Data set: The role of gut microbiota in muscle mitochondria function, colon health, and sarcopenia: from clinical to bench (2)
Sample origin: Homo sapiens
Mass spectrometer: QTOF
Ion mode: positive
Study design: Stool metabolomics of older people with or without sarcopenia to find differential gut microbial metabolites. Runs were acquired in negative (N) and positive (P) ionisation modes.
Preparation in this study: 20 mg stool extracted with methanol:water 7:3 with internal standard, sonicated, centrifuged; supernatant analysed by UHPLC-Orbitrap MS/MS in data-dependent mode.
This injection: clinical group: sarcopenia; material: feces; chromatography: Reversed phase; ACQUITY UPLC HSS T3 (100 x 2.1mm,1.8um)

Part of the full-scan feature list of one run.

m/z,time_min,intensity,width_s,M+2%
596.4,4.69,2.6e5,2,-
593.3,4.69,9.3e4,7,-
595.4,4.72,9.4e5,6,5
591.3,4.72,9.1e3,7,-
633.3,4.72,3.2e3,6,-
617.3,4.73,1.4e4,6,4
615.3,4.73,1.6e3,7,-
625.4,4.78,2.5e4,5,4
321.2,4.79,9.4e3,2,-
343.2,4.81,3.7e3,3,13
180.1,4.82,1.5e3,3,-
212.1,4.88,2.3e3,5,-
446.3,4.89,3.7e3,3,-
611.3,4.93,1.8e3,12,-
333.2,4.93,1.8e3,3,-
625.4,4.96,5.2e4,4,4
335.2,4.96,4.5e3,3,-
210.1,4.96,3.6e3,7,-
389.2,4.96,1.5e3,3,-
185.1,5.02,5.1e3,85,-
432.3,5.06,1.9e4,5,3
448.3,5.06,5.4e3,7,-
414.3,5.11,5.4e3,3,5
353.2,5.12,2.7e3,3,-
446.3,5.13,1.5e4,5,-
307.1,5.15,6.1e4,3,2
243.1,5.15,1.2e4,3,-
329.1,5.15,3.9e3,3,-
162.0,5.15,1.5e3,4,-
306.1,5.16,1.6e3,3,-
922.0,5.27,1.0e5,16,-
432.3,5.27,9.4e3,7,4
448.3,5.30,5.5e3,4,-
321.2,5.32,3.8e3,3,-
335.2,5.33,3.7e3,3,-
210.1,5.33,2.7e3,3,-
389.2,5.33,1.4e3,3,-
246.2,5.34,1.8e4,3,-
490.4,5.37,4.0e4,3,3
488.3,5.38,8.7e3,3,-
432.3,5.39,1.5e3,7,-
472.3,5.44,1.0e4,3,-
101.9,5.44,1.7e3,140,-
490.4,5.48,6.8e4,1,-
490.4,5.52,5.5e5,5,3
430.3,5.52,3.3e3,6,-
307.2,5.52,1.5e3,3,-
922.0,5.53,9.7e4,6,-
181.0,5.57,1.7e3,139,-
534.4,5.57,7.6e3,4,5
720.3,5.62,1.9e3,4,-
128.0,5.65,3.7e3,3,-
257.0,5.65,2.0e3,82,-
922.0,5.69,9.7e4,29,-
226.2,5.80,3.9e3,3,-
266.2,5.80,3.7e3,3,-
244.2,5.80,2.7e3,3,-
400.4,5.83,6.2e3,2,-
488.3,5.85,1.0e4,3,-
595.3,5.85,1.0e4,4,5
400.4,5.91,4.4e4,3,2
398.3,6.06,3.5e3,3,-
488.3,6.07,1.7e5,3,-
532.4,6.11,2.4e3,3,-
922.0,6.17,9.1e4,198,-
247.1,6.17,1.5e3,3,-
422.2,6.17,1.4e3,3,-
301.2,6.20,2.1e3,4,-
333.2,6.22,1.6e4,3,-
227.1,6.23,1.4e5,5,1
87.0,6.23,5.8e4,5,2
205.1,6.23,1.8e4,5,2
243.1,6.23,2.4e3,5,-
303.1,6.23,2.2e3,4,-
490.4,6.24,6.8e4,4,2
432.3,6.24,3.2e3,3,-
274.3,6.31,2.3e5,3,1
230.2,6.35,1.8e3,4,-
412.3,6.36,1.7e3,4,-
318.3,6.37,7.5e4,2,1
362.3,6.43,6.2e3,4,-
418.2,6.48,3.5e3,4,-
591.3,6.50,1.8e3,5,-
318.3,6.54,2.1e3,5,-
420.2,6.59,6.9e3,4,7
490.4,6.59,6.7e3,3,-
472.3,6.59,4.4e3,3,26
343.3,6.59,2.6e3,3,-
318.3,6.62,1.7e3,3,-
228.2,6.64,1.1e4,8,-
250.2,6.64,6.9e3,8,-
611.3,6.66,1.4e3,5,-
625.4,6.68,1.7e3,5,-
318.3,6.68,1.6e3,6,-
349.3,6.80,2.1e3,7,-
318.3,6.80,1.4e3,9,-
292.2,6.87,4.4e4,4,1
185.1,6.87,3.2e3,50,-
291.2,6.88,1.9e3,4,-
319.2,6.91,1.4e3,3,-
261.1,6.97,1.6e3,2,-
354.1,6.99,1.5e3,3,-
416.4,7.01,2.5e3,4,-
593.3,7.09,1.7e4,3,-
617.3,7.13,2.7e3,5,-
595.3,7.14,1.3e5,4,-
597.4,7.14,5.0e4,3,3
619.3,7.14,1.5e4,3,4
180.1,7.14,2.5e3,3,-
591.3,7.20,3.2e3,3,-
413.3,7.22,1.4e4,3,3
391.3,7.22,7.4e3,3,-
373.3,7.22,1.6e3,4,-
302.3,7.23,7.0e4,3,1
803.5,7.23,5.6e3,3,9
346.3,7.28,1.3e4,4,-
121.1,7.29,1.4e4,551,-
475.3,7.31,1.7e3,3,-
432.2,7.34,1.4e3,3,-
415.2,7.35,8.9e3,3,4
99.0,7.35,8.1e3,18,-
437.2,7.35,3.2e3,3,-
357.3,7.45,4.4e3,3,-
581.2,7.49,2.6e3,4,27
625.4,7.53,9.5e3,3,5
595.3,7.53,3.0e3,3,-
649.4,7.53,1.4e3,2,-
300.3,7.56,6.0e3,4,-
282.3,7.56,2.4e3,4,-
414.2,7.57,2.5e3,3,-
675.5,7.57,1.8e3,3,-
393.3,7.58,1.4e5,3,1
376.3,7.58,4.8e4,3,2
398.2,7.58,4.7e4,3,2
773.5,7.58,9.5e3,2,7
751.5,7.58,1.4e3,2,-
309.3,7.64,1.6e3,4,-
803.5,7.65,3.4e5,3,9
391.3,7.65,1.5e5,4,-
798.6,7.65,3.8e4,4,7
413.3,7.65,3.8e4,4,-
819.5,7.65,2.5e4,3,11
373.3,7.65,2.2e4,4,3
429.2,7.65,1.2e4,3,6
355.3,7.65,8.7e3,4,-
408.3,7.65,2.7e3,4,-
882.5,7.67,1.4e3,4,-
888.5,7.68,1.8e4,2,7
498.2,7.68,1.5e3,5,-
827.5,7.70,2.9e3,2,-
227.1,7.72,3.2e3,5,-
415.2,7.73,1.1e5,3,2
432.2,7.73,6.6e4,3,2
437.2,7.73,4.9e4,3,2
453.2,7.73,7.5e3,3,8
119.1,7.73,6.1e3,3,-
851.4,7.73,2.0e3,2,-
135.1,7.73,1.8e3,3,-
460.3,7.73,1.4e3,3,-
281.1,7.73,2.5e3,3,-
99.0,7.74,6.9e3,11,-
337.2,7.75,1.5e3,3,-
825.5,7.76,1.6e3,2,-
799.5,7.79,1.5e5,3,10
406.3,7.79,2.9e4,4,2
411.3,7.79,1.5e4,4,-
389.3,7.79,1.1e4,4,-
427.2,7.79,7.8e3,3,7
371.3,7.79,6.7e3,4,5
884.5,7.80,4.8e3,4,14
496.2,7.80,1.5e3,4,-
859.6,7.81,1.8e3,2,17
415.2,7.83,3.7e3,3,-
302.3,7.83,1.6e3,23,-
337.2,7.84,4.1e3,3,-
227.1,7.90,4.7e3,27,-
257.0,7.91,1.6e3,27,-
181.0,7.92,1.6e3,27,-
99.0,7.93,8.0e3,6,-
140.0,7.93,2.0e3,28,-
209.2,7.93,1.6e3,3,-
437.2,7.95,5.7e3,3,-
415.2,7.96,1.1e4,3,-
99.0,7.98,6.9e3,3,-
440.3,7.99,2.7e3,4,-
415.2,8.09,5.8e3,3,-
437.2,8.09,3.6e3,3,-
440.3,8.15,6.4e3,3,-
462.3,8.15,2.0e3,3,-
330.3,8.20,3.2e4,4,2
99.0,8.22,7.3e3,16,-
338.1,8.22,6.8e3,3,-
87.0,8.22,2.1e3,28,-
319.2,8.22,1.5e3,17,-
374.4,8.22,9.7e3,4,-
185.1,8.22,2.6e3,27,-
337.2,8.24,1.4e3,7,-
892.5,8.27,3.4e3,2,-
500.3,8.27,2.3e3,2,-
865.5,8.27,3.5e3,2,-
410.3,8.29,1.5e3,4,-
807.6,8.30,2.7e5,3,8
785.6,8.30,2.4e5,3,8
357.3,8.30,3.5e4,4,2
431.3,8.30,1.2e4,3,7
415.3,8.30,9.3e3,3,-
823.5,8.30,9.0e3,3,13
767.6,8.30,3.0e3,3,11
805.6,8.33,1.3e4,3,-
783.6,8.33,3.0e3,2,-
330.3,8.33,2.2e3,12,-
413.3,8.34,2.7e4,3,-
429.2,8.34,8.5e3,3,-
408.3,8.35,1.5e4,3,-
803.5,8.35,3.5e3,3,-
852.6,8.35,2.6e3,3,18
373.3,8.35,2.3e3,3,-
420.3,8.36,9.9e3,3,6
438.4,8.36,4.4e3,3,10
460.3,8.36,3.1e3,3,-
876.7,8.36,2.9e3,2,-
461.3,8.36,1.6e3,3,-
476.3,8.36,1.5e3,3,-
850.6,8.36,1.4e3,3,-
419.3,8.37,3.6e3,3,-
875.7,8.37,3.1e3,2,-
297.2,8.41,1.9e3,54,-
140.0,8.41,1.8e3,46,-
468.4,8.41,1.6e3,3,-
181.0,8.43,1.4e3,43,-
99.0,8.44,6.2e3,6,-
356.4,8.47,1.4e3,6,-
468.4,8.49,1.8e3,3,-
99.0,8.51,6.5e3,4,-
338.1,8.52,3.1e3,3,-
99.0,8.60,6.4e3,18,-
223.2,8.64,2.3e4,3,-
454.3,8.68,6.0e3,3,-
476.3,8.68,2.0e3,4,-
501.4,8.76,1.4e3,17,-
496.3,8.77,1.9e3,4,-
87.0,8.81,2.0e3,82,-
99.0,9.00,4.0e3,13,-
389.3,9.01,2.9e3,7,-
367.3,9.02,3.8e3,6,-
618.4,9.08,1.9e3,3,-
373.3,9.16,1.7e3,4,-
227.1,9.24,5.1e3,80,-
383.3,9.25,3.3e3,3,-
443.4,9.25,3.0e3,5,-
423.3,9.25,2.0e3,3,-
425.3,9.26,1.4e3,5,-
501.4,9.27,7.8e3,3,-
267.2,9.31,1.8e3,6,-
510.4,9.35,2.1e3,5,-
99.0,9.36,2.5e3,25,-
185.1,9.41,3.2e3,80,-
319.2,9.53,1.9e3,80,-
281.2,9.65,1.4e3,7,-
897.5,9.74,2.2e3,4,23
399.3,9.74,4.7e4,3,2
359.3,9.74,6.5e3,3,-
415.3,9.74,3.5e3,3,-
775.6,9.74,2.9e3,3,-
515.3,9.76,7.8e3,3,-
541.3,9.77,2.0e3,3,-
349.3,9.83,1.9e3,7,-
429.3,9.84,2.9e3,7,-
283.3,9.84,3.5e3,3,-
345.2,9.84,1.7e3,4,-
397.3,9.92,8.1e3,2,-
457.3,9.92,5.6e3,4,-
501.4,9.92,1.5e3,5,-
592.3,9.96,5.0e3,3,-
185.1,9.98,2.9e3,40,-
227.1,9.99,4.6e3,42,-
87.0,9.99,1.5e3,58,-
321.2,10.09,7.5e3,4,-
343.2,10.09,2.1e3,4,-
299.3,10.09,2.0e3,4,-
281.2,10.09,1.9e3,4,-
556.4,10.10,1.6e3,7,-
455.3,10.11,3.4e3,6,-
512.4,10.13,2.1e3,7,-
468.4,10.15,2.3e3,7,-
429.3,10.17,1.8e3,6,-
424.4,10.19,1.8e3,6,-
501.4,10.23,3.9e3,4,-
618.4,10.23,3.0e3,3,-
419.3,10.24,2.2e3,7,-
590.3,10.25,1.4e3,3,-
395.3,10.26,2.2e3,3,-
280.3,10.33,3.4e3,3,-
441.3,10.35,4.3e3,3,13
403.3,10.38,1.8e3,3,-
404.3,10.38,1.8e3,3,-
300.3,10.38,1.7e3,4,-
441.3,10.39,3.6e3,3,-
600.4,10.43,7.1e3,10,7
618.4,10.46,3.4e3,3,-
614.5,10.59,2.7e3,9,-
658.5,10.59,1.7e3,9,-
445.4,10.63,1.7e3,7,-
618.4,10.64,3.6e3,4,13
570.5,10.67,4.1e3,9,-
526.4,10.70,5.7e3,8,-
482.4,10.73,5.5e3,9,-
487.4,10.73,2.4e3,8,-
438.4,10.74,4.6e3,9,-
443.3,10.75,3.4e3,9,-
538.4,10.76,5.5e3,12,-
394.4,10.78,2.8e3,9,-
399.3,10.78,1.8e3,9,-
256.3,10.83,3.0e3,3,-
600.4,10.88,3.6e4,4,4
599.4,10.88,5.0e3,3,-
435.3,10.88,1.8e3,3,-
322.3,10.93,1.7e3,6,-
531.3,10.94,1.7e3,3,-
457.3,10.97,1.4e3,4,-
600.4,11.03,1.6e4,3,5
599.4,11.03,1.9e3,4,-
282.3,11.04,2.9e4,3,2
459.3,11.11,1.6e3,5,17
584.5,11.14,1.7e3,6,-
181.1,11.14,1.5e3,4,-
452.4,11.20,2.1e3,11,-
584.5,11.22,1.5e3,3,-
496.4,11.25,2.2e3,11,-
540.4,11.26,2.0e3,11,-
457.3,11.30,1.5e3,11,-
447.3,11.34,4.8e3,5,-
469.3,11.34,2.3e3,5,-
227.1,11.46,2.0e3,19,-
427.4,11.54,3.4e4,3,3
445.4,11.54,7.8e3,3,19
485.4,11.55,1.9e4,3,4
425.3,11.55,1.7e3,6,-
338.3,11.57,6.0e3,5,-
227.1,11.62,1.9e3,5,-
445.4,11.67,1.6e4,3,-
485.4,11.68,7.3e3,5,-
185.1,12.05,2.6e3,9,-
227.1,12.06,4.1e3,10,-
108.0,12.07,1.7e3,3,-
104.1,12.09,8.3e3,3,-
269.0,12.10,2.7e4,2,-
105.0,12.10,1.4e4,3,-
187.0,12.10,7.9e3,3,-
433.0,12.10,6.4e3,2,-
351.0,12.10,6.3e3,2,-
515.0,12.10,4.1e3,2,-
285.0,12.10,7.0e3,2,-
531.0,12.10,1.6e3,1,-
203.0,12.10,1.5e3,2,-
263.0,12.12,5.1e3,2,-
345.0,12.12,3.5e3,2,-
247.0,12.12,1.8e3,2,-
421.0,12.13,2.4e3,3,-
181.0,12.14,5.5e3,16,-
124.0,12.14,3.1e3,3,-
323.0,12.14,2.9e3,2,-
241.0,12.15,5.2e3,3,13
399.0,12.15,1.9e3,3,-
339.0,12.15,1.0e4,9,-
497.0,12.16,4.1e3,5,-
730.9,12.16,1.6e3,3,-
654.9,12.16,1.5e3,4,-
257.0,12.17,7.2e4,4,1
99.0,12.17,4.6e4,8,1
415.0,12.17,2.0e4,3,4
140.0,12.17,1.2e4,8,-
572.9,12.17,6.8e3,3,8
157.0,12.17,3.4e3,8,-
274.9,12.17,3.4e3,4,-
298.0,12.17,2.9e3,4,-
261.0,12.17,1.6e3,5,-
158.0,12.18,3.8e3,9,-
263.0,12.30,2.7e3,10,-
185.1,12.35,3.3e3,19,-
257.0,12.49,1.8e3,12,-
99.0,12.50,1.5e4,4,-
181.0,12.50,1.5e3,14,-
99.0,12.63,1.7e4,7,-
143.0,12.63,1.4e3,18,-
177.9,12.79,1.8e3,29,-
106.0,12.99,2.5e3,39,-
104.0,13.00,5.7e3,43,-
922.0,13.01,1.9e5,38,-
159.0,13.04,1.4e3,3,-
159.0,13.11,2.0e3,5,-
173.0,13.23,2.9e3,24,-
923.0,13.36,2.5e4,55,-
173.0,13.43,3.2e3,14,-
159.0,13.48,4.2e3,10,-
173.0,13.57,3.6e3,12,-
923.0,13.63,2.4e4,21,-
143.0,13.77,1.5e3,14,-
159.0,13.86,4.4e3,2,-
159.0,13.92,4.2e3,2,-
